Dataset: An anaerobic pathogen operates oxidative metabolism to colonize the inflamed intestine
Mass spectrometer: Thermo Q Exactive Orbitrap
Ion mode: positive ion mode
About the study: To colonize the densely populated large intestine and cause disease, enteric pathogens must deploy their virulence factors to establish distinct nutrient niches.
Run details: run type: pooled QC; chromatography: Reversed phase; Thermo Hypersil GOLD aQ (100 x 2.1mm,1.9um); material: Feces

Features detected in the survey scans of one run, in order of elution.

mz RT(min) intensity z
368.145 3.48 9.8e5 1
201.147 3.49 6.5e5 2
113.964 3.52 7.0e5 -
118.086 3.53 2.1e6 -
98.512 3.53 8.9e5 -
304.150 3.54 2.9e6 1
219.134 3.56 5.1e6 1
113.964 3.56 7.0e5 -
416.287 3.57 7.1e5 1
247.129 3.58 1.6e6 1
261.145 3.59 4.4e6 1
118.086 3.59 2.0e6 -
362.156 3.59 9.1e5 1
243.134 3.59 8.6e5 1
259.171 3.60 1.1e6 2
492.184 3.60 1.1e6 1
85.085 3.61 1.4e6 -
341.157 3.61 1.0e6 -
113.964 3.63 6.5e5 -
246.145 3.64 2.7e6 1
301.515 3.64 7.3e5 3
451.769 3.64 6.9e5 2
284.124 3.65 8.8e5 1
196.097 3.65 6.8e5 1
187.144 3.66 2.2e6 2
290.171 3.66 1.5e6 1
373.281 3.66 9.4e5 1
419.177 3.66 7.5e5 1
217.064 3.67 1.2e6 1
189.069 3.68 7.8e5 1
331.198 3.68 7.2e5 1
340.125 3.68 6.9e5 1
237.124 3.69 2.8e6 1
228.069 3.70 3.0e6 1
118.086 3.70 1.9e6 -
260.161 3.71 2.5e6 1
279.134 3.72 2.9e6 1
113.964 3.72 6.7e5 -
118.086 3.74 1.9e6 -
237.160 3.74 1.4e6 1
395.156 3.74 6.5e5 1
223.108 3.75 1.5e6 1
118.086 3.77 2.0e6 -
361.172 3.77 8.5e5 -
356.120 3.77 2.4e6 1
238.094 3.77 1.8e6 1
295.165 3.77 7.9e5 1
274.176 3.78 1.1e6 1
118.086 3.78 1.9e6 -
307.165 3.79 1.9e6 1
249.127 3.82 1.6e6 1
348.177 3.82 7.5e5 1
247.129 3.85 3.4e6 1
118.086 3.85 2.1e6 -
307.140 3.86 1.7e6 1
523.291 3.86 4.4e6 2
349.196 3.86 3.9e6 3
376.171 3.87 3.2e6 1
332.182 3.87 8.5e5 1
113.964 3.87 7.1e5 -
118.086 3.88 2.2e6 -
315.166 3.89 7.5e5 -
233.150 3.91 3.4e6 1
338.171 3.91 1.3e6 1
146.060 3.91 3.1e6 1
85.085 3.91 1.9e6 -
300.192 3.91 9.1e5 1
208.061 3.92 1.5e6 1
230.043 3.92 6.8e5 1
218.102 3.93 3.7e6 1
391.207 3.93 7.1e5 1
216.102 3.94 1.4e6 1
242.186 3.94 8.6e5 1
425.239 3.94 6.6e5 1
265.669 3.94 1.4e6 2
118.086 3.95 2.0e6 -
455.163 3.98 1.5e6 1
332.182 3.98 7.6e5 -
315.166 3.98 1.1e6 1
318.166 3.98 8.8e5 1
491.199 3.98 8.7e5 1
247.129 4.01 4.0e6 1
201.147 4.01 1.8e6 2
401.287 4.01 9.6e5 1
416.287 4.02 6.9e5 1
354.152 4.03 1.4e6 1
118.086 4.07 1.9e6 -
102.091 4.07 8.1e5 1
258.181 4.07 6.8e5 2
376.172 4.08 8.5e5 1
378.103 4.08 6.9e5 1
255.134 4.08 1.5e6 1
243.134 4.08 1.3e6 1
368.229 4.09 2.0e6 1
364.223 4.09 8.4e5 1
299.124 4.11 9.3e5 1
258.169 4.12 1.5e6 2
433.193 4.12 6.5e5 1
304.150 4.13 1.0e6 1
118.086 4.14 1.9e6 -
430.176 4.14 9.0e5 1
420.769 4.14 8.1e5 2
280.848 4.14 6.6e5 3
387.187 4.15 1.1e6 1
345.131 4.15 2.3e6 1
118.086 4.15 1.8e6 -
257.173 4.17 1.8e6 2
513.340 4.18 1.6e6 1
368.145 4.19 6.4e5 1
362.156 4.20 2.7e6 1
348.177 4.20 3.0e6 1
417.246 4.20 1.8e6 1
397.214 4.20 1.3e6 2
389.690 4.20 1.0e6 2
364.223 4.21 1.2e6 1
98.512 4.21 7.0e5 -
270.192 4.22 1.2e6 1
318.166 4.24 2.6e6 1
332.182 4.24 7.6e5 -
269.111 4.24 6.5e5 1
222.088 4.25 1.6e6 1
308.197 4.27 2.5e6 1
325.139 4.29 2.5e6 1
406.209 4.29 1.1e6 1
83.061 4.29 6.8e5 1
102.092 4.31 1.3e6 1
407.265 4.31 7.6e5 1
204.137 4.31 1.5e6 2
367.150 4.31 7.7e5 -
387.703 4.34 6.9e5 2
270.193 4.37 3.0e6 1
206.045 4.37 1.5e6 1
304.177 4.39 8.2e5 1
204.066 4.39 6.5e5 1
304.150 4.40 2.6e6 1
345.213 4.40 1.3e6 1
532.288 4.41 2.9e6 1
266.648 4.41 2.9e6 2
435.297 4.44 9.0e5 1
253.118 4.45 2.9e6 1
118.086 4.45 1.8e6 -
317.182 4.47 8.6e5 1
407.193 4.48 7.6e5 1
584.802 4.49 9.4e5 2
390.203 4.49 2.0e6 3
267.170 4.49 1.6e6 1
331.197 4.49 9.0e5 1
344.145 4.50 7.8e5 1
271.176 4.50 8.6e5 2
118.086 4.51 2.0e6 -
337.198 4.51 1.7e6 1
274.176 4.52 6.6e5 1
280.129 4.53 1.9e6 1
595.325 4.54 4.8e6 2
218.139 4.55 7.2e5 2
226.071 4.55 1.5e6 -
260.067 4.55 1.2e6 1
151.039 4.55 9.4e5 1
326.038 4.55 8.2e5 1
304.187 4.56 1.6e6 1
412.206 4.57 1.1e6 1
290.171 4.57 6.6e5 1
408.114 4.57 7.4e5 1
265.668 4.58 1.4e6 2
409.187 4.58 1.1e6 1
239.149 4.59 2.9e6 1
256.175 4.59 2.5e6 1
384.176 4.59 8.2e5 1
318.202 4.59 7.1e5 1
389.203 4.59 6.9e5 -
332.218 4.59 7.2e5 1
85.085 4.60 1.4e6 -
302.207 4.60 8.5e5 1
98.512 4.60 7.6e5 -
247.129 4.61 1.4e6 1
295.165 4.62 1.3e6 1
294.145 4.62 7.9e5 1
456.743 4.63 2.5e6 2
375.187 4.63 1.8e6 1
304.831 4.63 1.5e6 3
286.140 4.63 9.6e5 1
229.118 4.63 8.1e5 1
255.134 4.63 1.0e6 1
509.276 4.64 3.5e6 1
498.340 4.64 2.2e6 1
304.150 4.67 2.6e6 1
366.177 4.67 1.2e6 1
467.250 4.67 8.8e5 1
346.197 4.67 8.0e5 1
599.765 4.68 9.3e5 2
223.108 4.69 4.0e6 1
348.156 4.69 6.5e5 1
229.671 4.71 7.0e5 2
248.092 4.72 2.1e6 1
225.123 4.72 7.7e5 1
348.176 4.73 7.2e5 1
146.118 4.74 7.6e5 1
85.085 4.74 1.3e6 -
387.296 4.75 2.4e6 1
263.103 4.75 6.9e5 1
274.176 4.75 6.8e5 1
316.192 4.75 1.4e6 2
147.044 4.76 8.9e5 1
378.206 4.77 1.2e6 1
376.172 4.77 1.0e6 1
437.240 4.78 4.2e6 1
417.198 4.78 9.1e5 1
288.192 4.78 1.6e6 1
204.137 4.78 9.0e5 2
314.195 4.79 8.7e5 2
261.145 4.81 2.7e6 1
362.156 4.82 2.6e6 1
237.123 4.84 2.5e6 1
338.135 4.84 1.3e6 1
304.176 4.84 9.8e5 1
332.182 4.85 1.1e6 1
267.134 4.86 1.3e6 1
366.166 4.86 7.2e5 1
263.143 4.87 1.0e6 1
229.155 4.88 5.0e6 1
118.086 4.88 1.9e6 -
410.156 4.90 1.5e6 1
192.069 4.91 2.1e6 1
114.091 4.91 2.7e6 -
281.113 4.91 1.7e6 1
305.171 4.91 1.2e6 1
114.091 4.94 3.5e6 1
245.048 4.94 1.4e6 1
118.086 4.95 1.8e6 -
248.092 4.96 2.1e6 1
406.159 4.97 7.1e5 1
384.177 4.98 2.9e6 1
85.085 4.98 1.2e6 -
332.182 4.98 8.2e5 1
295.165 4.99 1.3e6 1
118.086 5.00 1.9e6 -
403.219 5.00 7.1e5 1
295.140 5.02 1.1e6 -
245.161 5.03 7.2e5 1
396.177 5.03 6.5e5 1
295.129 5.03 1.8e6 1
118.086 5.04 1.9e6 -
567.780 5.05 1.2e6 2
375.187 5.05 7.8e5 1
378.856 5.05 8.5e5 3
303.095 5.05 7.8e5 1
467.250 5.06 1.5e6 1
461.240 5.08 7.3e5 1
190.050 5.09 9.5e5 1
408.732 5.09 1.0e6 2
439.225 5.10 3.1e6 2
483.245 5.10 1.1e6 1
314.207 5.10 1.0e6 1
709.352 5.10 7.1e5 -
376.171 5.11 8.4e5 1
376.150 5.11 7.0e5 1
356.709 5.12 1.1e6 2
453.738 5.13 7.2e5 2
301.151 5.13 1.3e6 1
462.287 5.14 1.2e6 2
362.207 5.14 1.1e6 1
308.527 5.14 2.1e6 3
344.145 5.14 1.8e6 1
288.192 5.14 6.5e5 1
425.192 5.15 9.9e5 1
229.119 5.15 1.8e6 1
336.671 5.15 1.5e6 2
207.149 5.15 9.0e5 1
234.134 5.15 7.7e5 1
378.248 5.16 9.5e5 2
118.086 5.17 1.8e6 -
235.671 5.19 2.7e6 2
470.334 5.19 1.4e6 1
336.228 5.19 9.3e5 1
382.161 5.19 6.6e5 1
304.150 5.20 9.0e5 1
207.102 5.21 3.3e6 1
346.690 5.21 2.5e6 2
118.086 5.21 1.8e6 -
332.182 5.21 1.0e6 1
692.373 5.21 8.0e5 1
265.105 5.21 7.6e5 1
236.666 5.22 6.5e5 2
210.113 5.23 9.8e5 1
305.077 5.23 3.5e6 1
155.154 5.26 7.5e5 1
624.215 5.26 1.2e6 1
305.171 5.26 6.8e5 1
453.210 5.27 8.0e5 2
435.240 5.28 1.4e6 2
467.250 5.28 1.0e6 1
83.061 5.29 7.1e5 1
462.233 5.29 1.7e6 1
265.144 5.29 9.0e5 1
281.150 5.30 2.2e6 1
362.192 5.30 9.6e5 1
396.140 5.30 1.3e6 1
263.143 5.31 8.5e5 1
513.308 5.31 6.6e5 1
337.162 5.33 1.1e6 1
245.161 5.34 8.7e5 1
281.113 5.35 3.1e6 1
324.155 5.35 1.8e6 1
118.086 5.35 1.7e6 -
509.775 5.36 9.4e5 2
225.124 5.36 7.2e5 1
265.155 5.36 3.7e6 1
295.165 5.36 1.7e6 1
319.151 5.37 1.4e6 1
89.060 5.38 6.6e5 -
362.156 5.40 2.3e6 1
118.086 5.42 1.9e6 -
236.678 5.43 7.9e5 2
263.139 5.44 4.3e6 1
147.044 5.44 1.1e6 1
374.108 5.44 6.9e5 1
382.245 5.45 8.8e5 1
451.255 5.45 7.2e5 1
300.202 5.45 1.5e6 1
373.245 5.46 6.6e5 1
433.230 5.47 7.9e5 1
248.103 5.47 6.7e5 1
307.697 5.48 2.7e6 2
614.387 5.48 1.4e6 1
349.151 5.50 1.3e6 1
344.206 5.51 1.0e6 2
293.700 5.53 1.1e6 2
208.061 5.55 1.1e6 1
210.113 5.55 7.3e5 1
118.086 5.56 1.8e6 -
288.108 5.56 9.6e5 1
396.140 5.57 1.1e6 1
351.219 5.58 1.3e6 2
505.785 5.58 1.8e6 2
389.239 5.59 9.7e5 1
265.155 5.59 3.2e6 1
118.086 5.59 2.0e6 -
346.234 5.59 7.2e5 1
98.512 5.60 7.3e5 -
118.086 5.61 1.8e6 -
334.213 5.63 7.2e5 1
285.108 5.64 1.4e6 1
118.086 5.65 1.9e6 -
365.138 5.65 9.8e5 1
286.140 5.66 1.5e6 1
387.120 5.66 7.2e5 1
302.503 5.66 8.8e5 3
453.251 5.66 8.0e5 2
197.129 5.66 7.1e5 1
180.102 5.66 6.5e5 1
532.262 5.66 6.4e5 2
376.171 5.67 6.6e5 -
536.293 5.67 4.2e6 2
190.050 5.68 4.1e6 1
295.129 5.68 3.7e6 1
439.255 5.68 1.4e6 1
83.061 5.68 8.5e5 -
246.016 5.69 7.7e5 1
263.142 5.70 1.2e6 1
85.085 5.71 1.1e6 -
378.129 5.71 9.3e5 1
118.086 5.72 2.0e6 -
323.160 5.72 7.7e5 1
130.159 5.73 1.6e6 -
181.050 5.74 2.1e6 1
198.076 5.74 1.3e6 1
203.032 5.74 7.6e5 1
316.223 5.74 8.0e5 1
330.120 5.74 6.9e5 1
365.157 5.75 7.1e5 1
572.310 5.75 6.5e5 2
130.159 5.75 2.4e6 1
254.102 5.83 1.6e6 1
247.108 5.83 1.8e6 1
118.086 5.84 1.8e6 -
529.304 5.85 6.9e5 2
263.103 5.86 7.9e5 1
279.145 5.86 7.1e5 1
448.219 5.91 2.0e6 1
222.076 5.91 1.2e6 1
341.698 5.91 1.2e6 2
570.325 5.91 9.5e5 1
147.044 5.91 9.4e5 1
469.241 5.91 7.3e5 2
428.748 5.91 7.5e5 2
316.223 5.96 1.2e6 1
433.722 5.98 1.0e6 2
422.757 5.98 1.9e6 2
504.735 5.98 1.0e6 2
586.289 5.99 1.6e6 2
467.250 5.99 1.5e6 1
391.195 5.99 1.3e6 3
282.174 5.99 6.9e5 3
396.140 6.02 9.8e5 1
295.165 6.02 1.8e6 1
215.082 6.02 1.7e6 1
360.213 6.04 1.2e6 1
217.097 6.08 1.8e6 1
383.181 6.09 9.7e5 1
288.192 6.09 6.7e5 1
